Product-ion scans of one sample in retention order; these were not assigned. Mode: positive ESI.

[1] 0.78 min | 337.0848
mz 114.0891 abund 47; mz 122.9774 abund 39; mz 128.1052 abund 69; mz 140.0715 abund 41; mz 167.1814 abund 34; mz 187.9046 abund 39; mz 212.1980 abund 37; mz 213.1519 abund 39; mz 229.9006 abund 42; mz 248.9895 abund 36; mz 275.2589 abund 100; mz 301.1175 abund 36; mz 319.1898 abund 42; mz 335.1738 abund 37

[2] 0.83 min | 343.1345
mz 105.0331 abund 25; mz 106.0362 abund 4; mz 134.9379 abund 3; mz 149.0560 abund 4; mz 153.0117 abund 3; mz 163.0739 abund 100; mz 163.1086 abund 3; mz 164.0747 abund 14; mz 171.1374 abund 3; mz 234.2283 abund 3; mz 258.2469 abund 3; mz 285.2178 abund 3; mz 304.2025 abund 4; mz 304.8478 abund 5

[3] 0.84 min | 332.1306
mz 105.0318 abund 26; mz 106.0352 abund 5; mz 149.0580 abund 100; mz 150.0594 abund 10; mz 151.0652 abund 4

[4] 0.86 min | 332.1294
mz 105.0322 abund 19; mz 135.1158 abund 4; mz 149.0584 abund 100; mz 150.0625 abund 13

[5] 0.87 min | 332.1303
mz 105.0326 abund 15; mz 149.0585 abund 100; mz 150.0618 abund 18

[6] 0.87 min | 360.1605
mz 105.0324 abund 30; mz 116.0499 abund 6; mz 163.0734 abund 100; mz 164.0771 abund 15; mz 295.0385 abund 4

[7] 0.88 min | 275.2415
mz 111.0809 abund 10; mz 135.1136 abund 16; mz 139.1131 abund 14; mz 145.1210 abund 15; mz 163.1469 abund 8; mz 177.1587 abund 14; mz 181.1557 abund 8; mz 183.0283 abund 8; mz 215.1419 abund 8; mz 215.2003 abund 13; mz 229.0693 abund 8; mz 237.2152 abund 8; mz 257.2450 abund 100; mz 258.2461 abund 23

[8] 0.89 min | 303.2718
mz 131.1064 abund 6; mz 165.1286 abund 7; mz 173.1540 abund 7; mz 174.1522 abund 6; mz 181.0460 abund 6; mz 195.0962 abund 6; mz 195.1684 abund 6; mz 205.1731 abund 7; mz 227.1266 abund 7; mz 244.1319 abund 9; mz 245.0430 abund 6; mz 265.2463 abund 7; mz 285.2784 abund 100; mz 286.2814 abund 30

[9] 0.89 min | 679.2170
mz 164.0742 abund 12; mz 182.0613 abund 6; mz 245.0803 abund 8; mz 266.0564 abund 6; mz 337.1053 abund 68; mz 338.1075 abund 15; mz 339.1036 abund 5; mz 365.1325 abund 100; mz 366.1397 abund 24; mz 393.9821 abund 6; mz 400.8507 abund 7; mz 507.9178 abund 4

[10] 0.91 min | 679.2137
mz 150.0652 abund 4; mz 163.0733 abund 9; mz 191.0656 abund 5; mz 211.0613 abund 4; mz 300.0248 abund 4; mz 333.1531 abund 4; mz 337.1017 abund 45; mz 338.1042 abund 7; mz 365.1368 abund 100; mz 366.1388 abund 21; mz 367.1413 abund 4; mz 373.0023 abund 4; mz 420.1647 abund 4; mz 426.9734 abund 5

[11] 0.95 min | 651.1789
mz 149.0585 abund 11; mz 151.0263 abund 7; mz 191.0106 abund 9; mz 286.8690 abund 7; mz 337.1027 abund 100; mz 338.1062 abund 10; mz 339.1020 abund 7; mz 340.1130 abund 6; mz 365.1318 abund 5; mz 494.9250 abund 7; mz 550.4786 abund 6; mz 551.1132 abund 6

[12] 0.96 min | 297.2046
mz 95.0860 abund 12; mz 109.1001 abund 12; mz 136.0766 abund 12; mz 137.1293 abund 12; mz 163.1452 abund 11; mz 173.1513 abund 13; mz 189.1220 abund 10; mz 237.2191 abund 10; mz 239.2345 abund 19; mz 241.1539 abund 21; mz 257.2457 abund 100; mz 258.2489 abund 30; mz 271.2736 abund 10; mz 275.2564 abund 46

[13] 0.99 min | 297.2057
mz 115.0786 abund 10; mz 127.1460 abund 8; mz 138.0948 abund 8; mz 163.0796 abund 9; mz 191.1761 abund 9; mz 221.2295 abund 12; mz 239.2344 abund 18; mz 240.2426 abund 14; mz 241.1564 abund 16; mz 257.2447 abund 100; mz 258.2463 abund 19; mz 275.2575 abund 57; mz 276.2579 abund 19; mz 283.0295 abund 9

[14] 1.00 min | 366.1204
mz 116.0524 abund 78; mz 140.9127 abund 68; mz 149.0901 abund 78; mz 152.0150 abund 100; mz 183.0176 abund 62; mz 197.1873 abund 62; mz 217.1588 abund 62; mz 243.0994 abund 65; mz 261.2592 abund 76; mz 271.0903 abund 59; mz 326.0137 abund 62; mz 326.2076 abund 62; mz 359.2392 abund 59; mz 364.2544 abund 59

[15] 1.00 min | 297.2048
mz 101.0626 abund 7; mz 109.0992 abund 11; mz 117.0876 abund 7; mz 125.1332 abund 6; mz 145.0636 abund 6; mz 161.0939 abund 10; mz 213.1809 abund 6; mz 221.1143 abund 7; mz 239.1330 abund 8; mz 239.2334 abund 12; mz 241.1550 abund 23; mz 257.2449 abund 100; mz 258.2490 abund 27; mz 275.2555 abund 30

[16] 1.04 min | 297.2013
mz 89.0598 abund 8; mz 95.0830 abund 12; mz 117.0892 abund 8; mz 151.1467 abund 8; mz 177.1270 abund 10; mz 201.1830 abund 11; mz 237.2135 abund 9; mz 239.2350 abund 18; mz 240.2393 abund 12; mz 241.1588 abund 17; mz 257.2448 abund 100; mz 258.2493 abund 24; mz 275.2575 abund 52; mz 276.2596 abund 11

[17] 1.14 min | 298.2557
mz 101.0592 abund 8; mz 109.0975 abund 7; mz 117.0900 abund 9; mz 123.1133 abund 9; mz 125.1364 abund 7; mz 133.1002 abund 7; mz 153.1244 abund 7; mz 237.2185 abund 13; mz 239.2346 abund 38; mz 241.1531 abund 9; mz 257.2457 abund 100; mz 258.2487 abund 32; mz 275.2562 abund 29; mz 276.2620 abund 14

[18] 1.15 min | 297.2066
mz 95.0875 abund 12; mz 107.0855 abund 9; mz 135.1167 abund 9; mz 137.0953 abund 10; mz 139.1098 abund 9; mz 151.1436 abund 8; mz 177.1269 abund 15; mz 239.2337 abund 53; mz 241.1550 abund 31; mz 242.1577 abund 13; mz 257.2464 abund 100; mz 258.2476 abund 32; mz 275.2575 abund 39; mz 289.2696 abund 11

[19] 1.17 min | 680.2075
mz 163.0733 abund 5; mz 229.0152 abund 5; mz 261.1018 abund 5; mz 337.1037 abund 39; mz 338.1060 abund 10; mz 361.2129 abund 5; mz 365.1338 abund 100; mz 366.1374 abund 26; mz 367.1367 abund 5; mz 368.1494 abund 6; mz 449.0879 abund 5; mz 477.5388 abund 5; mz 637.1432 abund 5; mz 644.0372 abund 6

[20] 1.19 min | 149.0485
mz 105.0325 abund 100; mz 105.0648 abund 11; mz 106.0309 abund 11; mz 109.0638 abund 12; mz 114.9613 abund 16; mz 116.0499 abund 12; mz 128.0218 abund 13; mz 132.0048 abund 12; mz 147.0606 abund 12

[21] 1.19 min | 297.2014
mz 109.1032 abund 8; mz 123.1163 abund 8; mz 127.1460 abund 5; mz 137.1312 abund 6; mz 177.0898 abund 5; mz 191.1836 abund 6; mz 202.1890 abund 5; mz 239.2380 abund 12; mz 241.1539 abund 6; mz 242.1600 abund 6; mz 257.2438 abund 100; mz 258.2477 abund 15; mz 275.2550 abund 31; mz 276.2556 abund 12

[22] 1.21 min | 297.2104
mz 95.0894 abund 7; mz 123.1162 abund 7; mz 169.0164 abund 8; mz 177.1294 abund 10; mz 211.0611 abund 7; mz 239.2349 abund 100; mz 240.2387 abund 10; mz 241.1575 abund 10; mz 255.2332 abund 9; mz 257.2462 abund 98; mz 258.2490 abund 19; mz 275.2545 abund 61; mz 276.2614 abund 16; mz 277.2625 abund 10

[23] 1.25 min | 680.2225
mz 195.8050 abund 6; mz 208.0193 abund 6; mz 327.0556 abund 6; mz 337.1024 abund 40; mz 338.1148 abund 5; mz 339.1039 abund 7; mz 365.1337 abund 100; mz 366.1374 abund 18; mz 367.1424 abund 9; mz 369.1762 abund 6; mz 414.1386 abund 6; mz 446.1265 abund 5; mz 547.3809 abund 5; mz 618.0524 abund 6

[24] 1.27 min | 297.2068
mz 103.0762 abund 7; mz 119.0862 abund 7; mz 145.0648 abund 8; mz 149.1312 abund 7; mz 177.1268 abund 8; mz 193.1597 abund 7; mz 219.2054 abund 7; mz 222.2389 abund 7; mz 239.2355 abund 32; mz 241.1558 abund 19; mz 257.2440 abund 100; mz 258.2498 abund 16; mz 275.2545 abund 33; mz 276.2533 abund 10

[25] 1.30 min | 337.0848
mz 105.0314 abund 40; mz 125.0963 abund 37; mz 137.0617 abund 42; mz 139.1106 abund 42; mz 149.0560 abund 42; mz 152.0148 abund 45; mz 180.1001 abund 39; mz 239.2348 abund 63; mz 255.2450 abund 44; mz 257.1299 abund 35; mz 257.2436 abund 100; mz 282.2807 abund 37; mz 331.2069 abund 50; mz 335.2535 abund 37

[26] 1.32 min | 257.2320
mz 89.0560 abund 61; mz 103.0732 abund 81; mz 109.1000 abund 49; mz 117.0883 abund 77; mz 123.1141 abund 51; mz 125.0968 abund 68; mz 131.1044 abund 52; mz 135.1165 abund 47; mz 139.1106 abund 53; mz 149.1318 abund 73; mz 153.1250 abund 82; mz 163.0713 abund 100; mz 173.1495 abund 51; mz 237.2187 abund 78

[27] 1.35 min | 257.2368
mz 103.0739 abund 100; mz 117.0889 abund 56; mz 125.0953 abund 34; mz 135.1145 abund 61; mz 149.1314 abund 72; mz 153.1261 abund 35; mz 160.1399 abund 41; mz 163.0755 abund 64; mz 163.1353 abund 39; mz 187.1715 abund 42; mz 191.1863 abund 34; mz 195.1738 abund 31; mz 201.1799 abund 42; mz 202.1851 abund 33

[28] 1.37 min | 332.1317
mz 105.0330 abund 21; mz 106.0343 abund 8; mz 136.9010 abund 3; mz 149.0587 abund 100; mz 150.0615 abund 19; mz 153.1297 abund 4; mz 312.1704 abund 3

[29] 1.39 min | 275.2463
mz 97.0625 abund 7; mz 99.0321 abund 8; mz 103.0734 abund 14; mz 117.0857 abund 7; mz 119.0863 abund 7; mz 121.1022 abund 7; mz 133.1012 abund 7; mz 157.1189 abund 7; mz 163.0046 abund 7; mz 163.1472 abund 7; mz 204.9306 abund 7; mz 250.9823 abund 7; mz 257.2457 abund 100; mz 258.2494 abund 35

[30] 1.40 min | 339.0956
mz 168.9752 abund 3; mz 179.1834 abund 3; mz 183.0955 abund 3; mz 187.0078 abund 4; mz 225.1143 abund 3; mz 239.2341 abund 5; mz 257.2443 abund 6; mz 258.2566 abund 3; mz 299.1505 abund 3; mz 300.8654 abund 3; mz 303.2323 abund 3; mz 319.0759 abund 4; mz 323.1945 abund 3; mz 337.1026 abund 100

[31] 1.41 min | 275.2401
mz 101.0593 abund 7; mz 120.0843 abund 7; mz 121.0995 abund 7; mz 135.1159 abund 7; mz 153.1398 abund 7; mz 203.0298 abund 7; mz 219.1762 abund 7; mz 219.2091 abund 7; mz 232.9462 abund 7; mz 233.1496 abund 7; mz 237.2291 abund 7; mz 238.1640 abund 7; mz 257.2450 abund 100; mz 258.2494 abund 20

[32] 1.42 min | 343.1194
mz 105.0328 abund 41; mz 106.0678 abund 7; mz 121.0689 abund 6; mz 158.0100 abund 9; mz 163.0743 abund 100; mz 164.0742 abund 12; mz 183.0983 abund 7; mz 185.0269 abund 7; mz 276.9054 abund 7; mz 285.2750 abund 7; mz 291.1921 abund 12; mz 319.1471 abund 7; mz 323.9314 abund 7; mz 326.0281 abund 8

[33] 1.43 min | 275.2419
mz 97.0636 abund 7; mz 101.0606 abund 8; mz 103.0752 abund 12; mz 104.0788 abund 7; mz 113.9638 abund 7; mz 117.0901 abund 11; mz 121.0985 abund 7; mz 130.1543 abund 6; mz 149.1338 abund 8; mz 187.1477 abund 7; mz 205.9855 abund 8; mz 236.9444 abund 7; mz 257.2466 abund 100; mz 258.2479 abund 11

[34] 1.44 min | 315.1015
mz 99.0441 abund 6; mz 105.0318 abund 47; mz 116.9589 abund 7; mz 121.0995 abund 6; mz 125.1308 abund 6; mz 149.0589 abund 100; mz 150.0616 abund 17; mz 197.0142 abund 6; mz 223.0580 abund 7; mz 246.1896 abund 6; mz 261.2592 abund 5; mz 272.2653 abund 6; mz 276.2012 abund 5; mz 280.2337 abund 6

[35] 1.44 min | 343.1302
mz 105.0319 abund 55; mz 106.0353 abund 8; mz 111.0411 abund 7; mz 141.0922 abund 8; mz 163.0736 abund 100; mz 164.0792 abund 21; mz 181.0861 abund 6; mz 207.1342 abund 8; mz 258.2503 abund 7; mz 267.0691 abund 7; mz 293.2074 abund 7; mz 296.0502 abund 7; mz 307.1887 abund 7; mz 327.2930 abund 9

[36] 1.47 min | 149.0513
mz 88.0141 abund 23; mz 105.0327 abund 100; mz 106.0350 abund 67; mz 112.9704 abund 21; mz 118.0449 abund 23; mz 128.9819 abund 21; mz 134.0091 abund 17

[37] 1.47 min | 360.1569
mz 105.0317 abund 36; mz 106.0344 abund 3; mz 109.1073 abund 3; mz 116.0524 abund 6; mz 163.0737 abund 100; mz 164.0770 abund 17

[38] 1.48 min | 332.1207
mz 105.0323 abund 18; mz 149.0580 abund 100; mz 150.0629 abund 12

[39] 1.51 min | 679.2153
mz 147.0456 abund 5; mz 149.0559 abund 6; mz 211.0408 abund 7; mz 222.1144 abund 8; mz 243.0455 abund 5; mz 337.1028 abund 50; mz 337.2221 abund 6; mz 338.1057 abund 18; mz 365.1330 abund 100; mz 366.1379 abund 27; mz 367.1402 abund 14; mz 588.1241 abund 6; mz 613.4832 abund 6; mz 633.5240 abund 6

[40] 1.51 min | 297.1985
mz 109.1013 abund 11; mz 115.0721 abund 8; mz 121.0709 abund 7; mz 123.1155 abund 11; mz 125.0963 abund 10; mz 128.0555 abund 7; mz 151.1458 abund 10; mz 189.1191 abund 7; mz 239.2338 abund 23; mz 241.1573 abund 16; mz 257.2449 abund 100; mz 258.2444 abund 19; mz 275.2557 abund 46; mz 276.2617 abund 19

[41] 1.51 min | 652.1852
mz 142.9353 abund 5; mz 261.1046 abund 6; mz 337.1035 abund 100; mz 338.1046 abund 15; mz 339.1091 abund 18; mz 347.2000 abund 6; mz 365.1300 abund 5; mz 373.2054 abund 5; mz 383.1183 abund 5; mz 595.0974 abund 5

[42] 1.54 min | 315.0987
mz 103.0569 abund 3; mz 105.0328 abund 18; mz 106.0349 abund 4; mz 149.0586 abund 100; mz 150.0605 abund 14; mz 172.1110 abund 3; mz 177.0933 abund 5; mz 191.0159 abund 4; mz 191.1066 abund 4; mz 224.2084 abund 4; mz 243.1696 abund 4; mz 271.2636 abund 3; mz 281.1527 abund 4; mz 290.0056 abund 4

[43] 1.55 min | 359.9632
mz 96.9714 abund 4; mz 105.0323 abund 19; mz 106.0365 abund 5; mz 116.0528 abund 7; mz 163.0741 abund 100; mz 164.0780 abund 12; mz 165.0824 abund 3

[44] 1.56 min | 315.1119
mz 105.0326 abund 45; mz 132.1419 abund 4; mz 149.0220 abund 4; mz 149.0589 abund 100; mz 149.1264 abund 4; mz 150.0628 abund 17; mz 163.0757 abund 3; mz 167.1761 abund 4; mz 177.0845 abund 4; mz 182.0049 abund 5; mz 226.0012 abund 3; mz 244.0510 abund 5; mz 295.1954 abund 4; mz 297.0360 abund 4

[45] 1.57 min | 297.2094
mz 97.1040 abund 7; mz 103.0719 abund 10; mz 111.1123 abund 11; mz 117.0685 abund 7; mz 117.0857 abund 8; mz 137.1345 abund 7; mz 173.1487 abund 8; mz 221.2256 abund 8; mz 239.2346 abund 33; mz 241.1585 abund 23; mz 257.2455 abund 100; mz 258.2489 abund 15; mz 275.2552 abund 23; mz 289.2726 abund 8

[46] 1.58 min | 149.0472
mz 93.0570 abund 17; mz 95.0836 abund 13; mz 105.0318 abund 100; mz 106.0372 abund 20; mz 112.9916 abund 15; mz 116.0519 abund 16; mz 121.0254 abund 18; mz 131.0471 abund 17; mz 131.9986 abund 21; mz 147.0805 abund 14

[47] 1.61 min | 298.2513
mz 117.0900 abund 7; mz 120.0866 abund 6; mz 125.0908 abund 6; mz 131.1040 abund 6; mz 140.1137 abund 6; mz 165.1540 abund 6; mz 177.0924 abund 9; mz 177.1268 abund 10; mz 239.2348 abund 11; mz 241.1540 abund 9; mz 257.2462 abund 100; mz 258.2485 abund 26; mz 275.2538 abund 32; mz 276.2570 abund 11

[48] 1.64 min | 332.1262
mz 105.0331 abund 28; mz 106.0355 abund 7; mz 123.0787 abund 4; mz 137.0616 abund 3; mz 148.9589 abund 3; mz 149.0584 abund 100; mz 150.0629 abund 18; mz 176.9812 abund 4; mz 239.0882 abund 3; mz 257.2573 abund 3; mz 282.1938 abund 3; mz 284.1677 abund 3; mz 295.1815 abund 6; mz 315.1104 abund 4

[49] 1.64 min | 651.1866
mz 104.9975 abund 7; mz 180.0653 abund 6; mz 286.0712 abund 6; mz 304.8026 abund 6; mz 325.1595 abund 8; mz 337.1033 abund 100; mz 338.1026 abund 30; mz 339.1101 abund 7; mz 365.1349 abund 13; mz 391.2082 abund 7; mz 464.1003 abund 6; mz 468.8236 abund 6; mz 585.9083 abund 7; mz 621.7543 abund 6

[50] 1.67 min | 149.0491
mz 85.0660 abund 9; mz 105.0311 abund 100; mz 106.0340 abund 8; mz 107.0405 abund 10; mz 107.0796 abund 10; mz 110.0064 abund 11; mz 116.0527 abund 11; mz 121.0294 abund 9; mz 128.9458 abund 10; mz 131.0790 abund 11; mz 142.9971 abund 9

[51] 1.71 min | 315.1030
mz 105.0318 abund 38; mz 106.0323 abund 6; mz 137.0105 abund 5; mz 149.0576 abund 100; mz 150.0605 abund 17; mz 161.0105 abund 5; mz 163.9960 abund 5; mz 247.0043 abund 5; mz 261.1465 abund 5; mz 280.1303 abund 6; mz 295.0451 abund 9; mz 299.2674 abund 6; mz 311.0546 abund 6; mz 313.1198 abund 5

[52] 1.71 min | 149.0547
mz 105.0309 abund 32; mz 106.0360 abund 8; mz 113.9383 abund 8; mz 116.0494 abund 5; mz 129.9501 abund 8; mz 131.9979 abund 8; mz 149.0582 abund 100

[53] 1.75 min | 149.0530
mz 105.0327 abund 100; mz 106.0352 abund 13; mz 106.0658 abund 17; mz 110.9749 abund 13; mz 113.9362 abund 14; mz 113.9595 abund 14; mz 116.0513 abund 61; mz 119.0147 abund 15; mz 119.0833 abund 16; mz 122.0201 abund 17; mz 128.9481 abund 18; mz 130.9653 abund 17; mz 132.0011 abund 31; mz 147.0458 abund 13

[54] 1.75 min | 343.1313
mz 101.0246 abund 7; mz 105.0324 abund 51; mz 106.0322 abund 6; mz 149.1289 abund 6; mz 163.0738 abund 100; mz 164.0754 abund 16; mz 184.1570 abund 8; mz 187.8364 abund 6; mz 191.1802 abund 6; mz 234.1615 abund 7; mz 255.0619 abund 6; mz 259.9688 abund 8; mz 291.2022 abund 6; mz 321.0607 abund 7

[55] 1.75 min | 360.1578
mz 91.0541 abund 4; mz 105.0327 abund 21; mz 116.0509 abund 16; mz 118.0494 abund 3; mz 163.0736 abund 100; mz 164.0765 abund 11

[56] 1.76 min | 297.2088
mz 95.0812 abund 10; mz 123.1141 abund 7; mz 133.0623 abund 6; mz 139.0497 abund 6; mz 159.1416 abund 6; mz 177.1269 abund 10; mz 230.0211 abund 6; mz 239.2375 abund 22; mz 241.1547 abund 17; mz 257.2451 abund 100; mz 258.2499 abund 21; mz 273.1203 abund 6; mz 275.2544 abund 49; mz 276.2621 abund 8

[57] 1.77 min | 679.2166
mz 163.0782 abund 3; mz 306.9933 abund 3; mz 337.1031 abund 61; mz 338.1059 abund 15; mz 365.1335 abund 100; mz 366.1383 abund 23; mz 367.1693 abund 3; mz 422.9810 abund 3; mz 610.5913 abund 4

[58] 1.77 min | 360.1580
mz 105.0325 abund 29; mz 106.0354 abund 7; mz 116.0498 abund 5; mz 163.0741 abund 100; mz 164.0761 abund 16; mz 295.0429 abund 3

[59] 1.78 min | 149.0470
mz 90.9763 abund 35; mz 105.0328 abund 100; mz 110.0063 abund 37; mz 118.9648 abund 37

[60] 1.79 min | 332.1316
mz 105.0324 abund 18; mz 106.0355 abund 5; mz 121.0994 abund 3; mz 135.1157 abund 5; mz 149.0586 abund 100; mz 150.0617 abund 16

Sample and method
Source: Homo sapiens
Instrument: maXis
Run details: material: skin swab
Project: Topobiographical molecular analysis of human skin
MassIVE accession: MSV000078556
